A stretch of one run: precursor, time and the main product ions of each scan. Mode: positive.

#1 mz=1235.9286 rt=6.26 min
strong (>30%): 415.321 843.632 416.322
medium (5-30%): 357.273 844.641 413.307 397.311 785.594 375.288 433.323 376.282 842.520 843.529 358.287 434.335 845.640 431.303 825.610

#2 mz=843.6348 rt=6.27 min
strong (>30%): 397.308 415.320 357.277
medium (5-30%): 398.312 451.313 413.317 416.328 395.295 413.209 414.314 205.196 358.293 375.291 396.301 399.318 841.516 251.071 379.296

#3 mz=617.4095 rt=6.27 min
strong (>30%): 357.281 358.284
medium (5-30%): 359.280 147.109 261.180 357.209 159.123 135.121 375.286 205.107 429.185 321.251 340.273 431.197 435.324 195.138 393.271 338.255

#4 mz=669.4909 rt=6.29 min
strong (>30%): 669.489
medium (5-30%): 667.477 355.239 357.271 326.176 335.222 381.251
weak (<5%): 336.141 358.279 187.093 147.117 109.101 279.247 541.005 267.125 492.205 207.140 293.207

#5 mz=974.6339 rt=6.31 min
strong (>30%): 192.065
medium (5-30%): 355.263 193.069 582.344 604.325
weak (<5%): 356.267 564.333 373.273 605.335 208.063 146.062 583.346 174.053

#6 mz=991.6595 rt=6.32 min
strong (>30%): 192.065
medium (5-30%): 582.343 604.327 355.263 583.349 193.069
weak (<5%): 208.061 174.055 146.062 564.338 584.353 546.317 356.269

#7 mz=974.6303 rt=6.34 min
strong (>30%): 192.065
medium (5-30%): 604.326 355.265 193.068 605.327 582.346 564.330 174.055 356.266
weak (<5%): 579.380 583.342 543.357 146.060 546.321 562.368 561.370 565.338

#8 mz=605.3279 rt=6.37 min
strong (>30%): 214.047
medium (5-30%): 413.265 215.048 605.325
weak (<5%): 414.267 431.277

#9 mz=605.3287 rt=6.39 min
strong (>30%): 214.047
medium (5-30%): 413.267 605.334 215.048 414.272
weak (<5%): 431.266 415.272 413.200 172.119 151.113 120.080 603.350 187.145 327.227 230.039

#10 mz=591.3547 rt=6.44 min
strong (>30%): 335.211 222.127 188.145 363.206
medium (5-30%): 336.215 229.155 116.072 177.058 271.144 189.150 343.163 337.209 364.212 140.065 261.215 87.096 107.091 345.157

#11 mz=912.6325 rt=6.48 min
strong (>30%): 520.339 521.341
medium (5-30%): 184.073 542.321 104.107 244.131
weak (<5%): 522.360 502.320 543.329 185.072 483.245 544.327

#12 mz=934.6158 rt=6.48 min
strong (>30%): 542.319 504.348
medium (5-30%): 543.321 522.360 483.246 541.378 505.344 540.368 166.083 562.353 520.339 104.104 313.270 391.246 523.360 542.244
weak (<5%): 544.336 339.266

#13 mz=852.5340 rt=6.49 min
strong (>30%): 542.320 483.248 543.331
medium (5-30%): 484.259 104.108 504.350 520.344 481.322 391.251 457.324 184.076 519.335 105.110 483.298 293.205 429.351 487.322 271.139

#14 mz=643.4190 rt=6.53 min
strong (>30%): 333.201
medium (5-30%): 334.207 279.233 331.188 149.123 317.213 317.995 142.026 120.083 498.148 226.011 204.182 161.920 188.096 155.111 481.235 241.197 388.232

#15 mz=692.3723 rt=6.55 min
strong (>30%): 692.375
medium (5-30%): 391.247 379.246 196.144 394.262 358.264 392.255 219.163 95.086 228.180 297.188 689.412 277.103 214.143 347.218 381.194 157.078 435.286

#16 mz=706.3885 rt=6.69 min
strong (>30%): 706.390
medium (5-30%): 393.262 333.201 394.270 357.279 334.203 478.329 151.105 685.381
weak (<5%): 196.129 325.136 185.083 383.228 184.072 293.212 181.092 351.250 179.139

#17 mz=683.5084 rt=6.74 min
strong (>30%): 683.507
medium (5-30%): 196.132 393.257
weak (<5%): 279.224 681.494 177.055 214.142 681.410 189.114 240.127 314.187 265.249 567.331 159.118 394.254 327.230 280.219 404.188

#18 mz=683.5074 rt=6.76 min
strong (>30%): 683.512
weak (<5%): 196.135 681.455 393.262 280.226 214.148 319.217 295.237 198.141 215.149 196.089 279.223 394.268 408.184 407.203 243.150 553.322 681.505

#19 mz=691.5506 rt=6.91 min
strong (>30%): 357.277
medium (5-30%): 358.280 317.207 281.245 263.237 339.271 395.225 126.021 245.222 393.261 149.132 221.162 396.232 321.249 243.213 359.279 229.193 275.199

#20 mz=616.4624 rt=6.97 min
strong (>30%): 317.208 321.239
medium (5-30%): 318.212
weak (<5%): 319.219 322.239

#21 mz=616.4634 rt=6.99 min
strong (>30%): 317.208
medium (5-30%): 321.240 318.212
weak (<5%): 319.214

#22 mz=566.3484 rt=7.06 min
strong (>30%): 146.060 192.064 165.090 174.055
medium (5-30%): 357.275 193.069 147.068 175.064 195.136 147.119 188.072 189.163 215.181 189.079 149.129
weak (<5%): 137.137 201.157 293.212

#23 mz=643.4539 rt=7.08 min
strong (>30%): 349.233
medium (5-30%): 317.206 350.241 349.173 351.247 318.208
weak (<5%): 146.100 256.150 177.123 353.262 489.314 367.117 514.197 325.124 173.129 204.087 271.175 211.123

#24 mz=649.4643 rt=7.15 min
strong (>30%): 649.463
medium (5-30%): 351.256 349.239 350.235 337.231 354.268 353.271 335.208 135.118 646.436 151.110 354.237 191.139 187.112 338.227 227.178 109.100 123.119

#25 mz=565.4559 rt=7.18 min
strong (>30%): 359.294
medium (5-30%): 360.298 341.282 195.140 163.150 177.162 135.114 323.276 249.185 149.133 205.158 209.154 151.113 235.166 121.103 223.167 181.118 231.208

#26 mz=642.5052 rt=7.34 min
strong (>30%): 346.272 319.224
medium (5-30%): 347.276 320.229
weak (<5%): 317.207 348.277 347.217 321.225 348.232

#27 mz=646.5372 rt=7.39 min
strong (>30%): 346.271
medium (5-30%): 347.274 347.220
weak (<5%): 324.289 348.279 348.221 345.240

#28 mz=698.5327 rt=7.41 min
strong (>30%): 346.271
medium (5-30%): 347.272 375.249 347.217 376.252
weak (<5%): 348.275 345.243

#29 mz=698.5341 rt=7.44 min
strong (>30%): 346.271
medium (5-30%): 375.252 347.272 347.218 348.276
weak (<5%): 376.254 348.236 161.130 204.106 554.439 323.256 345.241 555.435 695.445 326.214

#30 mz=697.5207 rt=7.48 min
strong (>30%): 346.274 697.523
medium (5-30%): 347.274 375.253 347.217 345.235 357.274 306.279 375.178 695.418 695.506 376.251 218.080 147.051 321.238 191.106 358.277 177.168

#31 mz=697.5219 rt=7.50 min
strong (>30%): 697.522
medium (5-30%): 346.267 347.217
weak (<5%): 306.277 347.289 348.226 173.131 375.245 139.076 695.317 279.224 695.491 352.099 397.236 407.239 170.055 184.078 351.247

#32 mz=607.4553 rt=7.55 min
strong (>30%): 607.458 337.236
medium (5-30%): 338.234 165.091 293.205 277.216
weak (<5%): 139.111 321.242 115.077 339.237 361.234 98.102 165.048 322.226 131.087 175.147 151.070 223.095

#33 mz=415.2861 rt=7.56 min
strong (>30%): 165.090
medium (5-30%): 137.061 166.095 159.116 135.114 147.115 145.101 123.114 130.062 315.228 257.211 121.099 382.253 177.097 175.149 128.078 246.151 151.080

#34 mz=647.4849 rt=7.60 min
strong (>30%): 321.240 347.217 349.233
medium (5-30%): 350.234 322.239 321.186 181.121 279.249 125.099 348.224 177.055 177.021 97.069 176.150 156.102
weak (<5%): 150.057 367.171 645.441

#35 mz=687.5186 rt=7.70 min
strong (>30%): 333.240 377.268
medium (5-30%): 334.242 378.267
weak (<5%): 213.124 684.505 377.206 133.091 298.179 277.219 293.202 295.222 335.243 685.466 348.176

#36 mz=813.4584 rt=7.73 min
strong (>30%): 377.265 457.326
medium (5-30%): 337.268 458.263 378.266 263.234 413.171 245.224 184.070 387.156 459.302 460.349 356.285 423.159 459.343 458.328 393.254 459.272

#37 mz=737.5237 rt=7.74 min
strong (>30%): 378.266 379.273 377.267
medium (5-30%): 380.276 263.240 378.208 383.253 245.227 381.262 385.202 410.212 735.474 409.199 337.180 109.097
weak (<5%): 364.232 306.274 413.201

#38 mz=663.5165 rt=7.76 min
strong (>30%): 377.264 309.237
medium (5-30%): 378.267 310.243 661.460 355.244
weak (<5%): 367.233 643.440 660.445 104.043 369.249 263.223 379.266 123.079 265.104 380.310 405.086 272.168

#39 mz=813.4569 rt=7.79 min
strong (>30%): 377.266
medium (5-30%): 378.273 459.346 263.236 445.178 457.317 337.277 413.176 379.279 443.187 184.074 136.117 357.176 264.249 378.238 245.207 338.307 359.211

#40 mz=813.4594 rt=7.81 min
strong (>30%): 377.269
medium (5-30%): 413.174 378.265 461.270 443.184 263.237 377.142 459.347 459.274 184.077 463.280 377.206 103.075 457.337 365.158 414.175 444.193 216.100

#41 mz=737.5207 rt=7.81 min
strong (>30%): 378.268 379.270 377.266
medium (5-30%): 380.275 263.238 245.229 409.203
weak (<5%): 306.278 411.209 381.262 337.279 355.285 410.203 175.146 382.749 409.174 171.110 231.017

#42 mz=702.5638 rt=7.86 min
strong (>30%): 348.286 377.265
medium (5-30%): 349.289 378.269
weak (<5%): 349.234 347.262

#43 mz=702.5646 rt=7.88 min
strong (>30%): 348.287 377.265
medium (5-30%): 349.290 378.268
weak (<5%): 350.297 347.254

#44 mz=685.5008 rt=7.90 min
strong (>30%): 331.223 377.267
medium (5-30%): 332.228 335.256
weak (<5%): 333.232 685.510 363.255

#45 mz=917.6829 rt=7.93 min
strong (>30%): 470.335 471.339
medium (5-30%): 472.345 481.350 323.196
weak (<5%): 331.224 213.121 102.059 469.327 376.240 434.302 610.371 175.153 473.336 117.073 915.682 241.109 263.107

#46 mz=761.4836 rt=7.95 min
strong (>30%): 761.486
medium (5-30%): 184.074 151.072 431.359 481.348 185.075 664.442 349.243 717.347 379.290 241.089 263.136 447.358 335.255
weak (<5%): 123.119 182.074 191.099 692.295

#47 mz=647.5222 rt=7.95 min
strong (>30%): 335.254
medium (5-30%): 336.259 332.227 331.222 333.230 337.258
weak (<5%): 348.288 645.472 121.103

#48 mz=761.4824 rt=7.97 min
strong (>30%): 761.476 184.073
medium (5-30%): 664.431 151.077 182.079 173.094 377.273 665.436 94.068 268.103 151.057 400.276 618.424 555.276 592.268 331.219 91.055 291.200

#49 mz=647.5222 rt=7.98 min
strong (>30%): 335.256
medium (5-30%): 336.258 332.228 331.224
weak (<5%): 333.235 335.186 337.268 319.208 147.119 645.477 338.265 217.158 361.319 351.184 353.266 247.121

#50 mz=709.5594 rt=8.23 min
strong (>30%): 353.267 379.283
medium (5-30%): 380.282 354.264 133.089 351.279 381.288 377.262 146.076
weak (<5%): 707.503 351.213 353.203 138.138 185.124 402.305 177.113 355.257 349.280

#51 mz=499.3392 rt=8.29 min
strong (>30%): 499.338
medium (5-30%): 481.322
weak (<5%): 81.067 147.078 151.048 189.102 396.193 140.061 254.166 496.373 290.171 252.100 135.107 96.079 196.041 292.093 355.025 437.135

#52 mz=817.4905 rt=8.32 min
strong (>30%): 379.282
medium (5-30%): 445.197 380.285 415.186 389.175 463.309 266.255 462.310 446.198 462.204 377.263 463.227 277.216 189.150 340.297 357.306 149.135 460.178

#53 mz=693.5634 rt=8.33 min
strong (>30%): 337.271 379.282
medium (5-30%): 338.273 380.285
weak (<5%): 333.237 339.282

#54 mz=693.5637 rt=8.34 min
strong (>30%): 337.270 379.281
medium (5-30%): 338.274 380.285
weak (<5%): 381.287

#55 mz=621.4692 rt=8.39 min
strong (>30%): 621.469 540.003 337.234
medium (5-30%): 477.988 415.973 338.242 558.014 455.994 307.224 475.992 413.979 541.018 331.952 351.962 352.937 542.019 457.992 291.933

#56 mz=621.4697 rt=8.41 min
strong (>30%): 621.472 337.235
medium (5-30%): 540.002 477.990 338.237 558.017 393.973 307.221
weak (<5%): 351.965 279.230 455.994 413.978 475.989 559.028 415.968 391.963 280.237 290.924

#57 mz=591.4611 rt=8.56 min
strong (>30%): 591.461 321.238 293.208
medium (5-30%): 589.414
weak (<5%): 294.202 322.245 301.163 121.102 446.363 175.108 291.195 294.156 186.111 109.846 135.074

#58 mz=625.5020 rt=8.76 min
strong (>30%): 622.032 623.029
medium (5-30%): 279.229 540.014 161.137 353.972 292.936 477.994 219.210 623.459
weak (<5%): 174.101 393.968 522.013 289.240 91.052 364.212 312.964 137.132

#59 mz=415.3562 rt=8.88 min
strong (>30%): 151.074
medium (5-30%): 191.105 123.080 205.120 135.084 177.094 152.080
weak (<5%): 217.088 108.058 124.082 93.071 173.096 172.111 133.064 219.187 123.110 175.071 83.081

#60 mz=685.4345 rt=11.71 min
strong (>30%): 685.438
medium (5-30%): 208.883 683.583 206.893

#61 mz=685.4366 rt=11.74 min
strong (>30%): 685.434
weak (<5%): 216.918 176.063 226.956 434.016 305.003 437.013

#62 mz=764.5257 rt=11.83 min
strong (>30%): 101.071 215.145
medium (5-30%): 467.306 233.174 639.493 206.141 621.423 186.118 380.248 640.521 737.511 176.136 175.131 157.122 389.248 447.293 157.102 438.277

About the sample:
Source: Mus musculus
MS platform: maXis
Preparation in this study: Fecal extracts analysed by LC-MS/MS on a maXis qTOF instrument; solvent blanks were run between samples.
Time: before antibiotics
Material: feces
Treatment: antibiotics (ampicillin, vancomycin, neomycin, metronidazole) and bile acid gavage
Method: maXis qTOF, LC-MS/MS
Study: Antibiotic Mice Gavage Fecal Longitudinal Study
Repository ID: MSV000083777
